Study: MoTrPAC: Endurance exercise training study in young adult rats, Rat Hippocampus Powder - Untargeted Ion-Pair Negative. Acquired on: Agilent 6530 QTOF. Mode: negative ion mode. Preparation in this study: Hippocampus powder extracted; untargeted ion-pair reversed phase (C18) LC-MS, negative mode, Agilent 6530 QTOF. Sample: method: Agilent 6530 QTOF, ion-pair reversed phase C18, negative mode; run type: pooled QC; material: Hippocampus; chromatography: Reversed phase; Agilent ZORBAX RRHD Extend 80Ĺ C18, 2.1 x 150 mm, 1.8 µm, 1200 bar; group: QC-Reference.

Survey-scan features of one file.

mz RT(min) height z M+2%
1071.043 14.15 2.1e3 - -
1165.051 14.15 2.1e3 - -
1133.053 14.15 2.0e3 - -
1139.051 14.15 1.9e3 1 -
1085.049 14.15 1.9e3 - -
1192.067 14.15 1.9e3 1 -
1151.054 14.15 1.8e3 - -
1110.059 14.15 1.8e3 - -
1051.045 14.15 1.8e3 - -
415.354 14.15 1.8e3 - -
1098.060 14.15 1.7e3 - -
966.049 14.15 1.7e3 - -
1112.067 14.15 1.7e3 - -
1108.072 14.15 1.6e3 - -
1088.062 14.15 1.6e3 - -
1070.037 14.15 1.4e3 - -
1048.057 14.15 1.4e3 - -
904.056 14.15 9.8e2 - -
964.056 14.15 9.7e2 - -
1142.068 14.17 1.5e3 - -
947.050 14.17 1.1e3 - -
510.293 14.17 9.7e2 - -
968.031 14.19 1.1e3 - -
1092.019 14.20 2.3e3 - -
592.997 14.20 1.2e3 - -
941.011 14.20 1.2e3 - -
635.989 14.20 9.1e2 - -
1171.016 14.22 2.2e3 - -
1195.019 14.22 2.2e3 - -
1109.013 14.22 2.1e3 - -
1187.020 14.22 2.0e3 - -
1121.002 14.22 2.0e3 - -
469.014 14.22 2.0e3 - -
1163.014 14.22 2.0e3 - -
1135.018 14.22 1.9e3 - -
1156.030 14.22 1.8e3 - -
1025.008 14.22 1.8e3 - -
1099.011 14.22 1.7e3 - -
979.025 14.22 1.3e3 - -
867.015 14.22 8.3e2 - -
985.002 14.24 1.9e3 - -
1189.012 14.25 2.6e3 - -
1177.018 14.25 2.6e3 - -
1141.016 14.25 2.3e3 - -
1165.012 14.25 2.2e3 - -
1096.016 14.25 2.1e3 1 89
1145.014 14.25 2.1e3 - -
1191.016 14.25 2.0e3 - -
1127.014 14.25 1.9e3 - -
1063.012 14.25 1.9e3 - -
1103.007 14.25 1.8e3 - -
1029.005 14.25 1.8e3 1 -
1051.006 14.25 1.8e3 - -
1055.009 14.25 1.7e3 - -
1133.016 14.25 1.7e3 - -
1036.020 14.25 1.6e3 - -
960.018 14.25 1.6e3 - -
1049.001 14.25 1.5e3 - -
939.006 14.25 1.5e3 - -
970.014 14.25 1.4e3 - -
944.995 14.25 1.4e3 - -
553.989 14.25 1.3e3 - -
415.341 14.25 1.3e3 - -
551.012 14.25 1.3e3 - -
925.001 14.25 1.2e3 - -
891.000 14.25 9.4e2 - -
1117.001 14.27 2.3e3 - -
132.918 14.27 2.2e3 - -
1082.010 14.27 2.2e3 1 -
1186.018 14.27 2.1e3 - -
1119.011 14.27 2.0e3 - -
1044.018 14.27 2.0e3 - -
1093.007 14.27 2.0e3 1 -
1037.001 14.27 1.8e3 - -
1000.997 14.27 1.6e3 - -
1005.010 14.27 1.5e3 - -
929.007 14.27 9.4e2 - -
486.862 14.29 2.9e3 - -
434.276 14.29 2.6e3 - -
1151.005 14.29 2.5e3 - -
1179.009 14.29 2.3e3 1 -
1126.029 14.29 2.2e3 - -
1062.021 14.29 2.2e3 - -
316.912 14.29 2.2e3 - -
1167.016 14.29 2.1e3 - -
1088.018 14.29 2.1e3 - -
1068.995 14.29 2.0e3 - -
1066.014 14.29 2.0e3 - -
1071.009 14.29 2.0e3 - -
1115.014 14.29 1.9e3 - -
1075.003 14.29 1.9e3 - -
494.280 14.29 1.9e3 - -
954.020 14.29 1.9e3 - -
999.008 14.29 1.5e3 - -
963.003 14.29 1.5e3 - -
978.016 14.29 1.4e3 - -
932.999 14.29 1.4e3 - -
943.006 14.29 1.2e3 - -
950.986 14.29 1.2e3 - -
389.985 14.29 1.2e3 - -
141.012 14.29 1.1e3 - -
902.021 14.29 1.1e3 - -
477.937 14.29 9.2e2 - -
913.000 14.29 8.6e2 - -
1171.001 14.30 2.2e3 - -
1192.022 14.30 2.1e3 - -
1172.998 14.30 2.1e3 - -
1125.002 14.30 2.1e3 - -
1174.018 14.30 2.0e3 1 -
1146.990 14.30 2.0e3 - -
1131.019 14.30 2.0e3 - -
1024.011 14.30 2.0e3 - -
1042.997 14.30 2.0e3 - -
1102.018 14.30 1.9e3 - -
1079.013 14.30 1.9e3 - -
1178.020 14.30 1.9e3 - -
1017.002 14.30 1.8e3 - -
1085.004 14.30 1.8e3 - -
1146.014 14.30 1.8e3 - -
1056.013 14.30 1.8e3 1 -
1050.006 14.30 1.8e3 - -
1062.996 14.30 1.7e3 - -
996.999 14.30 1.6e3 - -
974.994 14.30 1.4e3 - -
910.969 14.30 1.4e3 - -
956.011 14.30 1.4e3 - -
402.281 14.30 1.2e3 - -
942.015 14.30 1.1e3 - -
783.059 14.30 9.9e2 - -
906.983 14.30 9.8e2 - -
1037.996 14.32 2.9e3 - -
1154.022 14.32 2.6e3 1 -
1196.032 14.32 2.6e3 - -
1144.026 14.32 2.4e3 - -
472.246 14.32 2.3e3 - -
1116.019 14.32 2.2e3 - -
1110.026 14.32 2.2e3 1 -
1148.016 14.32 2.2e3 - -
1185.014 14.32 2.1e3 - -
1183.010 14.32 2.1e3 - -
1090.019 14.32 2.1e3 - -
1081.012 14.32 2.0e3 1 -
1137.016 14.32 2.0e3 1 103
1082.992 14.32 2.0e3 - -
496.299 14.32 1.9e3 - -
485.264 14.32 1.9e3 - -
1146.033 14.32 1.9e3 - -
1077.003 14.32 1.9e3 - -
1068.027 14.32 1.8e3 - -
1027.008 14.32 1.8e3 - -
1046.025 14.32 1.8e3 - -
1023.000 14.32 1.7e3 - -
976.011 14.32 1.6e3 - -
962.017 14.32 1.6e3 - -
1003.000 14.32 1.6e3 - -
993.008 14.32 1.6e3 - -
979.000 14.32 1.5e3 - -
1006.998 14.32 1.4e3 - -
998.998 14.32 1.4e3 - -
482.283 14.32 1.2e3 - -
946.996 14.32 1.2e3 - -
893.988 14.32 1.1e3 - -
456.290 14.32 1.0e3 - -
902.999 14.32 1.0e3 - -
1122.993 14.34 2.8e3 - -
401.887 14.34 2.8e3 - -
1048.017 14.34 2.3e3 - -
1168.023 14.34 2.3e3 - -
1104.020 14.34 2.2e3 1 104
1124.020 14.34 2.1e3 - -
1073.009 14.34 2.1e3 1 -
231.936 14.34 2.0e3 - -
1100.020 14.34 2.0e3 - -
1158.027 14.34 2.0e3 - -
958.009 14.34 1.9e3 - -
1160.029 14.34 1.9e3 - -
1012.008 14.34 1.8e3 - -
976.988 14.34 1.8e3 - -
1014.006 14.34 1.8e3 1 -
1035.011 14.34 1.7e3 - -
962.002 14.34 1.5e3 - -
972.013 14.34 1.5e3 - -
143.987 14.34 1.5e3 - -
958.995 14.34 1.5e3 - -
63.991 14.34 1.4e3 - -
474.963 14.34 1.3e3 - -
914.002 14.34 1.2e3 - -
899.991 14.34 1.1e3 - -
887.988 14.34 1.0e3 - -
868.982 14.34 9.7e2 - -
937.003 14.34 9.6e2 - -
1128.021 14.35 2.2e3 - -
1086.023 14.35 2.2e3 - -
1006.011 14.35 2.2e3 - -
1010.008 14.35 2.0e3 - -
1176.010 14.35 2.0e3 - -
998.010 14.35 2.0e3 - -
1089.000 14.35 1.9e3 - -
1182.029 14.35 1.9e3 - -
986.005 14.35 1.7e3 1 -
